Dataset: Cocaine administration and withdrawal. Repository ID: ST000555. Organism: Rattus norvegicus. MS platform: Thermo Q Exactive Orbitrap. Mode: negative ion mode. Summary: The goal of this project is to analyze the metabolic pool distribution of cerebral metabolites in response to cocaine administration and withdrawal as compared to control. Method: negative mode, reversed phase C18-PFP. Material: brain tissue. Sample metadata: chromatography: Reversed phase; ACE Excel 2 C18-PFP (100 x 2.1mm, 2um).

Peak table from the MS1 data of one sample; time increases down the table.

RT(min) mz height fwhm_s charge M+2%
5.90 805.2 2.6e4 8 1 -
5.90 398.8 1.5e4 14 - -
5.90 115.0 1.3e4 33 - -
5.90 658.8 9.2e3 6 - -
5.90 595.4 9.2e3 8 - -
5.90 940.0 8.2e3 6 - -
5.90 792.8 7.9e3 4 - -
5.90 704.6 6.7e3 4 - -
5.90 619.9 6.4e3 5 - -
5.90 709.6 5.3e3 4 - -
5.90 374.2 5.1e3 14 - -
5.91 256.3 2.4e4 28 - -
5.91 819.5 1.7e4 12 - -
5.91 325.3 1.6e4 7 - -
5.91 606.2 9.8e3 4 - -
5.91 354.6 9.6e3 2 - -
5.91 674.7 9.3e3 8 - -
5.91 619.3 9.0e3 3 - -
5.91 322.3 7.5e3 3 - -
5.91 776.4 7.3e3 2 - -
5.91 399.1 5.3e3 4 - -
5.91 966.5 5.3e3 2 - -
5.91 123.0 5.0e3 12 - -
5.91 854.1 1.8e4 7 - -
5.91 677.5 1.6e4 12 - -
5.91 466.4 1.4e4 2 - -
5.91 401.9 1.0e4 4 - -
5.91 701.5 1.0e4 6 - -
5.91 882.2 9.5e3 5 - -
5.91 398.4 9.0e3 7 - -
5.91 693.0 8.7e3 5 - -
5.91 579.6 7.9e3 9 - -
5.91 916.6 7.8e3 4 - -
5.91 969.5 7.7e3 2 - -
5.91 603.8 7.4e3 4 - -
5.91 780.3 6.8e3 3 - -
5.91 621.3 5.5e3 8 - -
5.91 324.6 5.4e3 4 - -
5.91 109.0 5.3e3 8 - -
5.92 582.0 3.3e4 2 1 -
5.92 904.0 3.0e4 9 - -
5.92 368.4 2.9e4 5 - -
5.92 551.6 1.5e4 6 - -
5.92 369.4 1.5e4 2 - -
5.92 783.9 1.1e4 5 - -
5.92 632.0 1.1e4 4 - -
5.92 611.1 1.1e4 8 - -
5.92 552.7 1.0e4 6 - -
5.92 866.4 9.5e3 3 - -
5.92 864.6 8.9e3 3 - -
5.92 665.4 7.3e3 2 - -
5.92 462.4 7.1e3 3 - -
5.92 843.5 6.7e3 4 - -
5.92 724.5 5.9e3 7 - -
5.93 550.6 2.1e4 16 - -
5.93 377.2 1.9e4 1 - -
5.93 390.5 1.2e4 4 - -
5.93 695.2 1.1e4 6 - -
5.93 902.0 1.1e4 4 - -
5.93 917.6 1.1e4 2 1 -
5.93 976.3 1.1e4 3 - -
5.93 819.1 1.1e4 3 - -
5.93 479.5 8.8e3 2 - -
5.93 639.4 8.7e3 4 - -
5.93 910.6 8.4e3 2 - -
5.93 87.0 8.0e3 2 - -
5.93 435.3 6.2e3 4 - -
5.94 337.4 3.2e4 3 1 -
5.94 791.7 2.4e4 6 - -
5.94 241.2 1.8e4 3 - -
5.94 844.3 1.6e4 5 - -
5.94 382.3 1.4e4 3 1 -
5.94 797.7 9.0e3 3 - -
5.94 101.0 7.7e3 7 - -
5.94 650.5 6.7e3 4 - -
5.94 579.0 6.6e3 3 - -
5.94 839.7 6.3e3 3 - -
5.94 922.2 5.1e3 4 - -
5.94 891.9 2.2e4 6 - -
5.94 685.5 1.3e4 8 - -
5.94 608.8 1.1e4 4 - -
5.94 905.8 1.1e4 6 1 -
5.94 987.5 9.8e3 4 - -
5.94 606.7 9.1e3 6 - -
5.94 433.5 7.5e3 3 - -
5.94 915.0 6.8e3 5 - -
5.94 990.4 5.1e3 2 - -
5.95 635.9 2.8e4 11 - -
5.95 309.4 1.6e4 2 - -
5.95 639.8 1.6e4 3 1 -
5.95 779.2 1.5e4 10 - -
5.95 341.2 1.4e4 3 - -
5.95 588.2 8.0e3 3 - -
5.95 808.2 6.7e3 5 - -
5.95 991.4 6.1e3 2 - -
5.95 720.9 6.0e3 3 - -
5.95 494.5 5.2e3 2 - -
5.96 661.7 3.0e4 6 - -
5.96 592.7 2.7e4 17 - -
5.96 353.6 2.0e4 2 - -
5.96 976.0 1.4e4 4 - -
5.96 473.4 1.1e4 12 - -
5.96 946.1 9.3e3 8 1 -
5.96 410.4 8.7e3 3 - -
5.96 683.6 8.1e3 2 - -
5.96 530.5 8.0e3 3 - -
5.96 501.2 7.7e3 5 - -
5.96 323.4 7.4e3 7 - -
5.96 429.2 7.3e3 3 - -
5.96 911.6 6.1e3 4 - -
5.96 400.0 6.0e3 3 - -
5.96 538.3 5.5e3 3 - -
5.96 837.5 5.1e3 3 - -
5.97 726.6 3.2e4 12 - -
5.97 925.8 1.2e4 2 - -
5.97 707.1 1.2e4 4 - -
5.97 113.0 1.1e4 19 - -
5.97 732.6 1.0e4 13 - -
5.97 775.9 9.7e3 2 - -
5.97 339.3 9.4e3 3 - -
5.97 880.1 8.8e3 3 - -
5.97 711.2 6.1e3 3 - -
5.97 423.6 5.9e3 5 - -
5.97 223.2 5.6e3 8 - -
5.97 878.9 5.5e3 5 - -
5.97 967.5 5.2e3 3 - -
5.97 518.5 1.7e4 8 - -
5.97 562.6 1.1e4 6 - -
5.97 728.6 1.1e4 6 - -
5.97 269.3 9.6e3 4 - -
5.97 336.4 9.3e3 3 - -
5.97 794.4 8.7e3 3 - -
5.97 201.2 8.2e3 3 - -
5.97 529.3 8.0e3 3 - -
5.97 754.6 6.9e3 6 - -
5.97 803.7 6.5e3 2 - -
5.97 941.9 6.1e3 4 - -
5.97 512.4 5.2e3 2 - -
5.98 890.2 1.4e4 3 - -
5.98 675.9 1.2e4 9 - -
5.98 709.4 9.1e3 4 - -
5.98 578.6 9.0e3 7 - -
5.98 705.6 8.4e3 4 - -
5.98 664.7 8.2e3 8 - -
5.98 722.5 7.8e3 4 1 -
5.98 679.0 7.5e3 3 - -
5.98 784.9 6.4e3 5 - -
5.98 649.8 6.3e3 3 - -
5.98 826.0 6.3e3 4 - -
5.98 629.2 5.9e3 9 - -
5.98 335.3 5.7e3 4 - -
5.98 678.1 5.7e3 3 - -
5.98 411.4 5.5e3 3 - -
5.98 434.9 5.1e3 5 - -
5.99 355.3 3.7e4 2 - -
5.99 850.3 2.0e4 4 - -
5.99 356.5 1.5e4 3 - -
5.99 373.4 1.5e4 2 - -
5.99 671.3 9.8e3 11 - -
5.99 563.6 9.1e3 7 - -
5.99 307.3 5.5e3 5 - -
5.99 966.1 2.7e4 5 - -
5.99 634.0 2.2e4 2 - -
5.99 419.6 2.2e4 3 - -
5.99 727.6 1.8e4 12 - -
5.99 742.6 1.1e4 4 - -
5.99 183.1 9.6e3 2 - -
5.99 695.8 8.8e3 5 - -
5.99 665.1 7.9e3 6 - -
5.99 441.4 5.9e3 2 - -
5.99 724.0 5.5e3 4 - -
5.99 669.5 5.1e3 4 - -
6.00 823.3 1.6e4 5 - -
6.00 944.9 1.5e4 4 - -
6.00 407.3 1.5e4 2 - -
6.00 966.7 1.3e4 4 - -
6.00 273.3 1.1e4 2 - -
6.00 457.1 9.3e3 5 - -
6.00 711.6 8.6e3 8 - -
6.00 670.9 8.1e3 5 - -
6.00 990.5 7.7e3 3 - -
6.00 919.9 6.8e3 4 - -
6.00 918.4 5.5e3 5 - -
6.01 979.3 2.4e4 4 - -
6.01 630.8 1.6e4 3 - -
6.01 818.0 9.7e3 5 - -
6.01 603.5 7.6e3 2 - -
6.01 619.0 7.1e3 3 - -
6.01 785.5 6.1e3 5 - -
6.01 271.2 5.1e3 5 - -
6.01 632.5 2.5e4 6 - -
6.01 452.4 2.1e4 2 1 -
6.01 770.5 1.3e4 3 - -
6.01 906.1 1.2e4 2 - -
6.01 604.0 1.2e4 3 - -
6.01 958.5 1.1e4 8 - -
6.01 185.1 1.0e4 4 - -
6.01 461.4 8.3e3 4 1 -
6.01 851.6 8.3e3 4 - -
6.01 672.7 7.9e3 10 - -
